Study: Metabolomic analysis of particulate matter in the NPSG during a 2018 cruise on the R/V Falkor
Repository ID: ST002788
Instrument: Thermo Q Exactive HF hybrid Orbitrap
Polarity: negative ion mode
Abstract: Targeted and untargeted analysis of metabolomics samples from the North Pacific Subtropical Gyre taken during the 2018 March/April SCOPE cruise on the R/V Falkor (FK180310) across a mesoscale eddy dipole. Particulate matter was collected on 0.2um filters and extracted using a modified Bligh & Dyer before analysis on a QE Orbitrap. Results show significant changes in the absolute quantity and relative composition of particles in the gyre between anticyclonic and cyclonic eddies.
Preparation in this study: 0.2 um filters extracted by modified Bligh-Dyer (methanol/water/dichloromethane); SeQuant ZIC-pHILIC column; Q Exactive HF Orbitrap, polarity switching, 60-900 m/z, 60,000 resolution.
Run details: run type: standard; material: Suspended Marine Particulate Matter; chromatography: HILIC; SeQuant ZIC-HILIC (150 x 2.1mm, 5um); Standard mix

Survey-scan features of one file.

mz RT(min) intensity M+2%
135.055 20.33 3.6e5 -
67.029 20.33 3.5e5 -
191.057 20.33 3.5e5 -
116.024 20.33 3.4e5 -
108.056 20.33 3.2e5 -
205.073 20.33 3.0e5 -
179.057 20.33 2.9e5 -
127.050 20.33 2.7e5 -
104.024 20.33 2.7e5 -
137.046 20.33 2.6e5 -
188.057 20.33 2.6e5 -
203.057 20.33 2.4e5 -
76.003 20.33 2.3e5 -
112.039 20.33 2.2e5 -
185.082 20.33 2.0e5 -
100.039 20.33 2.0e5 -
76.987 20.33 2.0e5 -
176.046 20.33 1.7e5 -
141.030 20.33 1.7e5 -
119.060 20.33 1.5e5 -
182.057 20.33 1.5e5 -
99.044 20.33 1.3e5 -
255.100 20.33 1.3e5 -
249.970 20.35 1.1e5 -
264.922 20.35 1.0e5 -
119.024 20.36 4.2e5 -
120.019 20.36 3.0e5 -
147.030 20.36 1.8e5 -
177.041 20.36 1.6e5 -
61.004 20.36 1.6e5 -
183.067 20.36 1.4e5 -
135.067 20.36 1.4e5 -
132.019 20.36 1.2e5 -
257.921 20.38 1.8e5 -
151.062 20.38 1.7e5 -
107.037 20.40 1.5e5 -
191.093 20.40 1.4e5 -
108.039 20.40 1.3e5 -
171.138 20.41 1.1e5 -
277.918 20.47 1.1e5 -
174.974 20.49 1.6e5 -
116.933 20.49 1.1e5 -
322.919 20.49 1.1e5 -
103.039 20.49 9.8e4 -
227.270 20.50 1.9e5 -
265.910 20.50 1.3e5 -
119.060 20.50 7.9e4 -
308.905 20.52 1.1e5 -
244.925 20.52 9.0e4 -
72.992 20.54 1.9e5 -
60.947 20.54 1.8e5 -
177.041 20.54 8.4e4 -
61.010 20.55 1.5e5 -
134.981 20.57 5.1e5 -
238.949 20.57 2.8e5 -
60.974 20.57 1.8e5 -
248.922 20.57 1.7e5 -
213.073 20.57 1.4e5 -
160.062 20.57 1.3e5 -
227.270 20.58 2.0e5 -
61.998 20.58 1.9e5 -
165.077 20.60 1.6e5 -
215.093 20.60 9.8e4 -
230.967 20.60 9.5e4 -
162.078 20.67 1.2e5 -
227.274 20.69 1.5e5 -
176.082 20.69 1.5e5 -
191.093 20.69 1.2e5 -
94.004 20.72 1.9e5 -
112.039 20.72 1.3e5 -
130.040 20.73 7.6e5 -
157.051 20.73 6.2e5 -
162.067 20.73 5.8e5 -
93.008 20.73 5.5e5 -
159.067 20.73 5.4e5 -
90.009 20.73 4.9e5 -
177.078 20.73 4.6e5 -
149.046 20.73 4.2e5 -
187.062 20.73 4.2e5 -
186.078 20.73 4.1e5 -
160.051 20.73 3.7e5 -
133.040 20.73 3.6e5 -
202.073 20.73 3.6e5 -
146.035 20.73 3.6e5 -
173.046 20.73 3.3e5 -
161.046 20.73 3.0e5 -
174.067 20.73 2.4e5 -
184.062 20.73 2.2e5 -
193.073 20.73 2.1e5 -
158.035 20.73 2.0e5 -
89.013 20.73 1.9e5 -
183.067 20.73 1.7e5 -
218.068 20.73 1.7e5 -
142.040 20.73 1.7e5 -
232.084 20.73 1.6e5 -
119.060 20.73 1.6e5 -
164.082 20.73 1.6e5 -
156.056 20.73 1.6e5 -
225.089 20.73 1.5e5 -
154.061 20.73 1.5e5 -
